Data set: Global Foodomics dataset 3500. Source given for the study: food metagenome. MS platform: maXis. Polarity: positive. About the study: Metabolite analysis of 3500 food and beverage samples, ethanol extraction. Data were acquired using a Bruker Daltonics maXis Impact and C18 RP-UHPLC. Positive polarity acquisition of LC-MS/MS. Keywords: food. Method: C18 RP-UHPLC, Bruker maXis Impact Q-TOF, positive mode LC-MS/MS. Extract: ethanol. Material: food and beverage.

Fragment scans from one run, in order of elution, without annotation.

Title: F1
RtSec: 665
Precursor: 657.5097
masses: [657.507, 655.492, 622.555, 591.490, 375.252, 355.283, 341.310, 319.221, 313.285]
heights: [1.00, 0.04, 0.01, 0.02, 0.02, 0.01, 0.02, 0.01, 0.03]

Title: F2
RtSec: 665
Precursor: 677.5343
masses: [677.534, 675.521, 674.500, 617.516, 421.287, 366.263, 365.265, 337.270]
heights: [1.00, 0.03, 0.03, 0.03, 0.03, 0.02, 0.07, 0.04]

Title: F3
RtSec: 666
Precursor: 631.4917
masses: [631.492, 629.771, 629.561, 629.486, 375.255, 319.226]
heights: [1.00, 0.02, 0.12, 0.05, 0.02, 0.06]

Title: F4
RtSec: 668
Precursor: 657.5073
masses: [657.507, 655.500, 339.283, 337.274, 321.238, 319.225, 313.269]
heights: [1.00, 0.02, 0.01, 0.02, 0.02, 0.01, 0.01]

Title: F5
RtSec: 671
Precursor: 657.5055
masses: [657.506, 655.506, 375.248, 339.292, 320.232, 319.224, 313.277, 135.115]
heights: [1.00, 0.08, 0.09, 0.03, 0.04, 0.09, 0.03, 0.03]

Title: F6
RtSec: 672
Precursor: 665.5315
masses: [665.534, 633.511, 551.325, 439.207, 354.263, 353.269, 339.283, 311.294]
heights: [1.00, 0.03, 0.02, 0.02, 0.02, 0.02, 0.02, 0.06]

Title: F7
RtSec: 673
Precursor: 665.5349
masses: [665.532, 663.479, 633.516, 607.396, 551.335, 495.265, 353.267, 339.291, 311.299]
heights: [1.00, 0.06, 0.06, 0.05, 0.04, 0.05, 0.06, 0.05, 0.11]

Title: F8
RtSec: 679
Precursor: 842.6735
masses: [839.640, 681.625, 680.620, 664.615, 663.613, 662.609, 644.598, 298.274, 280.262, 262.251]
heights: [0.32, 0.30, 0.66, 0.15, 0.59, 1.00, 0.19, 0.17, 0.45, 0.22]

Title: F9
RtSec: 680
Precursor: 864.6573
masses: [864.656, 861.600]
heights: [1.00, 0.02]

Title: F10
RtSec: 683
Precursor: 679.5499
masses: [679.550, 677.520, 677.473, 677.436, 423.306, 367.282]
heights: [1.00, 0.01, 0.01, 0.01, 0.01, 0.01]

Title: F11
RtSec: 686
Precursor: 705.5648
masses: [705.565, 703.533, 423.306, 367.284]
heights: [1.00, 0.01, 0.02, 0.02]

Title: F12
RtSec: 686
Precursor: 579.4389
masses: [579.438, 301.211, 184.169]
heights: [1.00, 0.03, 0.02]

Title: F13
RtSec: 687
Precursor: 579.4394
masses: [579.437, 302.217, 301.216, 282.278, 184.168]
heights: [1.00, 0.03, 0.06, 0.03, 0.02]

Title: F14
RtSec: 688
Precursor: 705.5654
masses: [705.565, 639.491, 423.308, 367.280]
heights: [1.00, 0.03, 0.06, 0.18]

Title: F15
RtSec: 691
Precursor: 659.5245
masses: [659.525, 657.504, 495.276, 321.242]
heights: [1.00, 0.06, 0.05, 0.05]

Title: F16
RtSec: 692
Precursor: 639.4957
masses: [639.497, 339.289, 312.295, 311.299, 283.262, 263.234, 121.103]
heights: [1.00, 0.08, 0.05, 0.13, 0.10, 0.05, 0.05]

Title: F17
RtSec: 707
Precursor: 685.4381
masses: [685.438]
heights: [1.00]

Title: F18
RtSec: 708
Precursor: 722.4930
masses: [686.441, 685.437, 664.458, 663.455, 608.395, 607.393, 552.332, 551.330, 496.270, 495.267]
heights: [0.25, 1.00, 0.05, 0.11, 0.06, 0.15, 0.06, 0.15, 0.04, 0.12]

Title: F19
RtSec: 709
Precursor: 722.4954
masses: [686.441, 685.437, 664.458, 663.456, 608.397, 607.392, 552.332, 551.329, 496.270, 495.266]
heights: [0.28, 1.00, 0.04, 0.09, 0.07, 0.15, 0.06, 0.15, 0.04, 0.14]

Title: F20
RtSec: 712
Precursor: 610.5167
masses: [610.518, 328.259, 283.262]
heights: [1.00, 0.02, 0.02]

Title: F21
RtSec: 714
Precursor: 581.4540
masses: [581.455, 578.660]
heights: [1.00, 0.17]

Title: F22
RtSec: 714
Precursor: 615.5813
masses: [615.582, 613.545, 123.040]
heights: [1.00, 0.03, 0.02]

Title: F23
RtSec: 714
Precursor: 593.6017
masses: [593.599, 328.346, 327.336, 311.313, 310.310, 309.325]
heights: [0.08, 0.03, 0.27, 0.17, 1.00, 0.13]

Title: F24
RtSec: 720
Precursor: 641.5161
masses: [641.513, 639.605, 311.292, 283.256]
heights: [1.00, 0.04, 0.05, 0.05]

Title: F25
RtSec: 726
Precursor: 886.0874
masses: [886.587, 886.087, 885.587]
heights: [0.49, 0.85, 1.00]

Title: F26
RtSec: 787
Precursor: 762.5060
masses: [762.506, 720.467, 719.466, 622.490, 621.485, 600.507, 599.504, 184.072, 164.006, 120.965]
heights: [1.00, 0.24, 0.48, 0.43, 0.76, 0.22, 0.55, 0.37, 0.89, 0.39]

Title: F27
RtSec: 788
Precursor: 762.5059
masses: [762.506, 720.467, 719.463, 622.491, 621.485, 600.506, 599.505, 184.071, 164.007, 120.965]
heights: [0.90, 0.21, 0.44, 0.31, 0.77, 0.21, 0.50, 0.64, 1.00, 0.36]
